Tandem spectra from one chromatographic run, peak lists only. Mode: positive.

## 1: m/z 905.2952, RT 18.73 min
{"peaks": [
  {"m_z": 743.147, "rel_int": 42},
  {"m_z": 754.637, "rel_int": 39},
  {"m_z": 755.621, "rel_int": 36},
  {"m_z": 817.069, "rel_int": 100},
  {"m_z": 830.723, "rel_int": 54},
  {"m_z": 831.869, "rel_int": 28},
  {"m_z": 846.628, "rel_int": 51},
  {"m_z": 887.039, "rel_int": 29},
  {"m_z": 887.881, "rel_int": 88},
  {"m_z": 888.766, "rel_int": 50}
]}

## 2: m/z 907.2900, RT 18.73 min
{"peaks": [
  {"m_z": 504.463, "rel_int": 45},
  {"m_z": 602.320, "rel_int": 20},
  {"m_z": 624.330, "rel_int": 29},
  {"m_z": 625.627, "rel_int": 27},
  {"m_z": 805.788, "rel_int": 16},
  {"m_z": 819.149, "rel_int": 33},
  {"m_z": 846.770, "rel_int": 100},
  {"m_z": 847.637, "rel_int": 61},
  {"m_z": 851.583, "rel_int": 78},
  {"m_z": 889.763, "rel_int": 22}
]}

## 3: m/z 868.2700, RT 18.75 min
{"peaks": [
  {"m_z": 355.101, "rel_int": 15},
  {"m_z": 356.078, "rel_int": 13},
  {"m_z": 357.097, "rel_int": 32},
  {"m_z": 359.093, "rel_int": 14},
  {"m_z": 505.147, "rel_int": 13},
  {"m_z": 506.203, "rel_int": 10},
  {"m_z": 817.349, "rel_int": 9},
  {"m_z": 818.556, "rel_int": 30},
  {"m_z": 819.226, "rel_int": 100},
  {"m_z": 833.313, "rel_int": 26}
]}

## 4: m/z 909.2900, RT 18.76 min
{"peaks": [
  {"m_z": 447.069, "rel_int": 22},
  {"m_z": 504.291, "rel_int": 51},
  {"m_z": 603.986, "rel_int": 49},
  {"m_z": 627.454, "rel_int": 100},
  {"m_z": 780.776, "rel_int": 47},
  {"m_z": 783.158, "rel_int": 24},
  {"m_z": 821.254, "rel_int": 29},
  {"m_z": 848.746, "rel_int": 38},
  {"m_z": 866.700, "rel_int": 22},
  {"m_z": 891.305, "rel_int": 25}
]}

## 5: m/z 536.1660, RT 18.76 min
{"peaks": [
  {"m_z": 147.066, "rel_int": 17},
  {"m_z": 149.045, "rel_int": 47},
  {"m_z": 221.085, "rel_int": 13},
  {"m_z": 223.064, "rel_int": 10},
  {"m_z": 281.052, "rel_int": 100},
  {"m_z": 299.062, "rel_int": 61},
  {"m_z": 326.966, "rel_int": 14},
  {"m_z": 341.019, "rel_int": 14},
  {"m_z": 344.978, "rel_int": 17},
  {"m_z": 415.038, "rel_int": 38}
]}

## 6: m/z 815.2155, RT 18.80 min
{"peaks": [
  {"m_z": 355.228, "rel_int": 27},
  {"m_z": 409.162, "rel_int": 26},
  {"m_z": 631.936, "rel_int": 24},
  {"m_z": 673.623, "rel_int": 42},
  {"m_z": 687.467, "rel_int": 21},
  {"m_z": 750.750, "rel_int": 21},
  {"m_z": 755.637, "rel_int": 100},
  {"m_z": 756.661, "rel_int": 72},
  {"m_z": 771.612, "rel_int": 33},
  {"m_z": 780.688, "rel_int": 29}
]}

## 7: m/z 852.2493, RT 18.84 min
{"peaks": [
  {"m_z": 149.045, "rel_int": 13},
  {"m_z": 223.064, "rel_int": 20},
  {"m_z": 225.044, "rel_int": 12},
  {"m_z": 267.000, "rel_int": 20},
  {"m_z": 281.052, "rel_int": 36},
  {"m_z": 285.010, "rel_int": 33},
  {"m_z": 299.062, "rel_int": 25},
  {"m_z": 341.019, "rel_int": 44},
  {"m_z": 355.070, "rel_int": 100},
  {"m_z": 359.030, "rel_int": 27}
]}

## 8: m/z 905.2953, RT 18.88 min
{"peaks": [
  {"m_z": 344.950, "rel_int": 18},
  {"m_z": 743.467, "rel_int": 24},
  {"m_z": 802.928, "rel_int": 19},
  {"m_z": 817.035, "rel_int": 48},
  {"m_z": 830.588, "rel_int": 19},
  {"m_z": 847.697, "rel_int": 18},
  {"m_z": 849.567, "rel_int": 48},
  {"m_z": 868.823, "rel_int": 44},
  {"m_z": 887.909, "rel_int": 100},
  {"m_z": 888.800, "rel_int": 32}
]}

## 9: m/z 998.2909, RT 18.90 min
{"peaks": [
  {"m_z": 149.045, "rel_int": 17},
  {"m_z": 225.043, "rel_int": 12},
  {"m_z": 267.000, "rel_int": 22},
  {"m_z": 281.052, "rel_int": 41},
  {"m_z": 285.010, "rel_int": 36},
  {"m_z": 299.062, "rel_int": 21},
  {"m_z": 341.018, "rel_int": 55},
  {"m_z": 355.070, "rel_int": 100},
  {"m_z": 359.029, "rel_int": 33},
  {"m_z": 429.089, "rel_int": 13}
]}

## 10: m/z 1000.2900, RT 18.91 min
{"peaks": [
  {"m_z": 149.045, "rel_int": 27},
  {"m_z": 267.000, "rel_int": 24},
  {"m_z": 281.052, "rel_int": 48},
  {"m_z": 285.010, "rel_int": 47},
  {"m_z": 299.062, "rel_int": 27},
  {"m_z": 341.018, "rel_int": 53},
  {"m_z": 355.070, "rel_int": 100},
  {"m_z": 356.071, "rel_int": 51},
  {"m_z": 357.068, "rel_int": 48},
  {"m_z": 359.029, "rel_int": 35}
]}

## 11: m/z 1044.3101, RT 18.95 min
{"peaks": [
  {"m_z": 464.909, "rel_int": 3},
  {"m_z": 831.269, "rel_int": 4},
  {"m_z": 894.440, "rel_int": 3},
  {"m_z": 902.642, "rel_int": 3},
  {"m_z": 904.967, "rel_int": 2},
  {"m_z": 959.453, "rel_int": 2},
  {"m_z": 992.555, "rel_int": 8},
  {"m_z": 993.177, "rel_int": 100},
  {"m_z": 1008.997, "rel_int": 21},
  {"m_z": 1027.313, "rel_int": 3}
]}

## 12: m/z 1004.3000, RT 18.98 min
{"peaks": [
  {"m_z": 431.073, "rel_int": 20},
  {"m_z": 432.054, "rel_int": 13},
  {"m_z": 433.058, "rel_int": 14},
  {"m_z": 506.139, "rel_int": 17},
  {"m_z": 968.368, "rel_int": 45},
  {"m_z": 969.215, "rel_int": 100}
]}

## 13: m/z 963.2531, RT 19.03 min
{"peaks": [
  {"m_z": 742.860, "rel_int": 82},
  {"m_z": 747.644, "rel_int": 22},
  {"m_z": 789.068, "rel_int": 23},
  {"m_z": 803.059, "rel_int": 34},
  {"m_z": 806.650, "rel_int": 75},
  {"m_z": 877.051, "rel_int": 100},
  {"m_z": 890.648, "rel_int": 28},
  {"m_z": 906.758, "rel_int": 34},
  {"m_z": 946.852, "rel_int": 43},
  {"m_z": 947.828, "rel_int": 76}
]}

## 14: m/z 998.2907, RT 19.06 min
{"peaks": [
  {"m_z": 149.045, "rel_int": 17},
  {"m_z": 223.064, "rel_int": 10},
  {"m_z": 225.043, "rel_int": 14},
  {"m_z": 266.999, "rel_int": 22},
  {"m_z": 281.052, "rel_int": 40},
  {"m_z": 285.010, "rel_int": 36},
  {"m_z": 299.062, "rel_int": 23},
  {"m_z": 341.018, "rel_int": 51},
  {"m_z": 355.070, "rel_int": 100},
  {"m_z": 359.029, "rel_int": 34}
]}

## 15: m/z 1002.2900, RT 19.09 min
{"peaks": [
  {"m_z": 149.044, "rel_int": 39},
  {"m_z": 266.999, "rel_int": 39},
  {"m_z": 281.051, "rel_int": 48},
  {"m_z": 285.010, "rel_int": 47},
  {"m_z": 341.020, "rel_int": 45},
  {"m_z": 343.018, "rel_int": 57},
  {"m_z": 355.072, "rel_int": 100},
  {"m_z": 356.071, "rel_int": 64},
  {"m_z": 357.070, "rel_int": 89},
  {"m_z": 359.031, "rel_int": 53}
]}

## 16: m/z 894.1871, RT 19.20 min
{"peaks": [
  {"m_z": 147.066, "rel_int": 22},
  {"m_z": 149.045, "rel_int": 66},
  {"m_z": 221.085, "rel_int": 38},
  {"m_z": 225.043, "rel_int": 10},
  {"m_z": 281.052, "rel_int": 20},
  {"m_z": 400.985, "rel_int": 17},
  {"m_z": 460.952, "rel_int": 30},
  {"m_z": 534.971, "rel_int": 46},
  {"m_z": 594.938, "rel_int": 66},
  {"m_z": 668.956, "rel_int": 100}
]}

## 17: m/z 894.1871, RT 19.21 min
{"peaks": [
  {"m_z": 683.003, "rel_int": 2},
  {"m_z": 757.026, "rel_int": 6},
  {"m_z": 771.108, "rel_int": 2},
  {"m_z": 845.047, "rel_int": 33},
  {"m_z": 859.099, "rel_int": 100},
  {"m_z": 860.278, "rel_int": 2},
  {"m_z": 861.106, "rel_int": 14},
  {"m_z": 876.474, "rel_int": 14},
  {"m_z": 877.151, "rel_int": 55},
  {"m_z": 878.285, "rel_int": 2}
]}

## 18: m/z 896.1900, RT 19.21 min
{"peaks": [
  {"m_z": 147.066, "rel_int": 22},
  {"m_z": 149.045, "rel_int": 84},
  {"m_z": 221.084, "rel_int": 30},
  {"m_z": 462.953, "rel_int": 17},
  {"m_z": 535.972, "rel_int": 17},
  {"m_z": 536.967, "rel_int": 31},
  {"m_z": 595.937, "rel_int": 17},
  {"m_z": 596.938, "rel_int": 55},
  {"m_z": 669.961, "rel_int": 19},
  {"m_z": 670.956, "rel_int": 100}
]}

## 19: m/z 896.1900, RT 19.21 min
{"peaks": [
  {"m_z": 685.056, "rel_int": 1},
  {"m_z": 758.962, "rel_int": 7},
  {"m_z": 773.190, "rel_int": 2},
  {"m_z": 847.093, "rel_int": 34},
  {"m_z": 859.508, "rel_int": 2},
  {"m_z": 861.134, "rel_int": 100},
  {"m_z": 862.223, "rel_int": 3},
  {"m_z": 863.138, "rel_int": 16},
  {"m_z": 878.580, "rel_int": 16},
  {"m_z": 879.227, "rel_int": 54}
]}

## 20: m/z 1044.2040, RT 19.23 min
{"peaks": [
  {"m_z": 906.112, "rel_int": 4},
  {"m_z": 959.879, "rel_int": 1},
  {"m_z": 980.203, "rel_int": 2},
  {"m_z": 993.225, "rel_int": 12},
  {"m_z": 994.186, "rel_int": 100},
  {"m_z": 1010.060, "rel_int": 53},
  {"m_z": 1011.408, "rel_int": 1},
  {"m_z": 1012.454, "rel_int": 2},
  {"m_z": 1026.802, "rel_int": 1},
  {"m_z": 1027.978, "rel_int": 3}
]}

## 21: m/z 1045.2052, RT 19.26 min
{"peaks": [
  {"m_z": 768.724, "rel_int": 2},
  {"m_z": 908.151, "rel_int": 5},
  {"m_z": 962.466, "rel_int": 2},
  {"m_z": 965.725, "rel_int": 2},
  {"m_z": 982.235, "rel_int": 2},
  {"m_z": 995.330, "rel_int": 13},
  {"m_z": 996.204, "rel_int": 100},
  {"m_z": 1010.785, "rel_int": 4},
  {"m_z": 1012.093, "rel_int": 54},
  {"m_z": 1015.033, "rel_int": 2}
]}

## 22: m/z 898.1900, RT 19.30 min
{"peaks": [
  {"m_z": 761.160, "rel_int": 4},
  {"m_z": 775.175, "rel_int": 5},
  {"m_z": 791.144, "rel_int": 9},
  {"m_z": 849.179, "rel_int": 33},
  {"m_z": 862.348, "rel_int": 11},
  {"m_z": 863.200, "rel_int": 100},
  {"m_z": 865.073, "rel_int": 18},
  {"m_z": 879.429, "rel_int": 4},
  {"m_z": 881.049, "rel_int": 99},
  {"m_z": 881.896, "rel_int": 5}
]}

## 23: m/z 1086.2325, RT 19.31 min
{"peaks": [
  {"m_z": 546.349, "rel_int": 44},
  {"m_z": 709.539, "rel_int": 41},
  {"m_z": 738.495, "rel_int": 56},
  {"m_z": 739.789, "rel_int": 75},
  {"m_z": 752.691, "rel_int": 60},
  {"m_z": 806.658, "rel_int": 71},
  {"m_z": 927.763, "rel_int": 53},
  {"m_z": 945.517, "rel_int": 54},
  {"m_z": 1002.574, "rel_int": 100},
  {"m_z": 1029.819, "rel_int": 55}
]}

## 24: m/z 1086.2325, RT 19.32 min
{"peaks": [
  {"m_z": 742.999, "rel_int": 38},
  {"m_z": 769.563, "rel_int": 39},
  {"m_z": 943.452, "rel_int": 57},
  {"m_z": 1004.657, "rel_int": 48},
  {"m_z": 1026.196, "rel_int": 80},
  {"m_z": 1041.944, "rel_int": 53},
  {"m_z": 1042.702, "rel_int": 100},
  {"m_z": 1056.182, "rel_int": 47},
  {"m_z": 1067.811, "rel_int": 57},
  {"m_z": 1068.584, "rel_int": 61}
]}

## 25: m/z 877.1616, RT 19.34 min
{"peaks": [
  {"m_z": 509.267, "rel_int": 33},
  {"m_z": 757.113, "rel_int": 22},
  {"m_z": 771.157, "rel_int": 91},
  {"m_z": 787.029, "rel_int": 100},
  {"m_z": 788.994, "rel_int": 26},
  {"m_z": 840.598, "rel_int": 14},
  {"m_z": 845.204, "rel_int": 40},
  {"m_z": 858.635, "rel_int": 10},
  {"m_z": 859.275, "rel_int": 73},
  {"m_z": 860.537, "rel_int": 16}
]}

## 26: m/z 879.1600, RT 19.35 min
{"peaks": [
  {"m_z": 181.026, "rel_int": 10},
  {"m_z": 313.120, "rel_int": 16},
  {"m_z": 369.183, "rel_int": 24},
  {"m_z": 391.225, "rel_int": 17},
  {"m_z": 523.322, "rel_int": 3},
  {"m_z": 557.208, "rel_int": 23},
  {"m_z": 579.383, "rel_int": 100},
  {"m_z": 613.271, "rel_int": 57},
  {"m_z": 669.334, "rel_int": 29},
  {"m_z": 790.889, "rel_int": 3}
]}

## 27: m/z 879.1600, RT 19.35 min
{"peaks": [
  {"m_z": 579.418, "rel_int": 100},
  {"m_z": 613.360, "rel_int": 9},
  {"m_z": 669.309, "rel_int": 21},
  {"m_z": 773.177, "rel_int": 9},
  {"m_z": 788.347, "rel_int": 2},
  {"m_z": 789.234, "rel_int": 8},
  {"m_z": 794.709, "rel_int": 2},
  {"m_z": 823.474, "rel_int": 23},
  {"m_z": 847.162, "rel_int": 4},
  {"m_z": 861.063, "rel_int": 9}
]}

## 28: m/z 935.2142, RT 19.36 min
{"peaks": [
  {"m_z": 806.768, "rel_int": 76},
  {"m_z": 807.762, "rel_int": 61},
  {"m_z": 814.789, "rel_int": 44},
  {"m_z": 846.976, "rel_int": 100},
  {"m_z": 849.809, "rel_int": 48},
  {"m_z": 850.652, "rel_int": 88},
  {"m_z": 874.904, "rel_int": 55},
  {"m_z": 875.825, "rel_int": 47},
  {"m_z": 879.030, "rel_int": 48},
  {"m_z": 879.683, "rel_int": 49}
]}

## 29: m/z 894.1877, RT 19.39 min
{"peaks": [
  {"m_z": 771.057, "rel_int": 12},
  {"m_z": 786.204, "rel_int": 4},
  {"m_z": 787.087, "rel_int": 30},
  {"m_z": 845.131, "rel_int": 7},
  {"m_z": 858.523, "rel_int": 2},
  {"m_z": 859.181, "rel_int": 13},
  {"m_z": 861.195, "rel_int": 5},
  {"m_z": 875.262, "rel_int": 2},
  {"m_z": 877.003, "rel_int": 100},
  {"m_z": 877.888, "rel_int": 4}
]}

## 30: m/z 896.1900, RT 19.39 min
{"peaks": [
  {"m_z": 773.144, "rel_int": 13},
  {"m_z": 787.194, "rel_int": 3},
  {"m_z": 788.270, "rel_int": 8},
  {"m_z": 789.173, "rel_int": 34},
  {"m_z": 847.217, "rel_int": 7},
  {"m_z": 861.135, "rel_int": 17},
  {"m_z": 863.243, "rel_int": 5},
  {"m_z": 877.709, "rel_int": 8},
  {"m_z": 879.061, "rel_int": 100},
  {"m_z": 880.194, "rel_int": 3}
]}

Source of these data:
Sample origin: Homo sapiens
Acquired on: LTQ Velos ETD
Preparation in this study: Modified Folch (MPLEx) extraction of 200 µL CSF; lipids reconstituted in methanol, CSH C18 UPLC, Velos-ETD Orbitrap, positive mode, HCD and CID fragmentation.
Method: lipidomics LC-MS/MS positive mode
Material: cerebrospinal fluid
Clinical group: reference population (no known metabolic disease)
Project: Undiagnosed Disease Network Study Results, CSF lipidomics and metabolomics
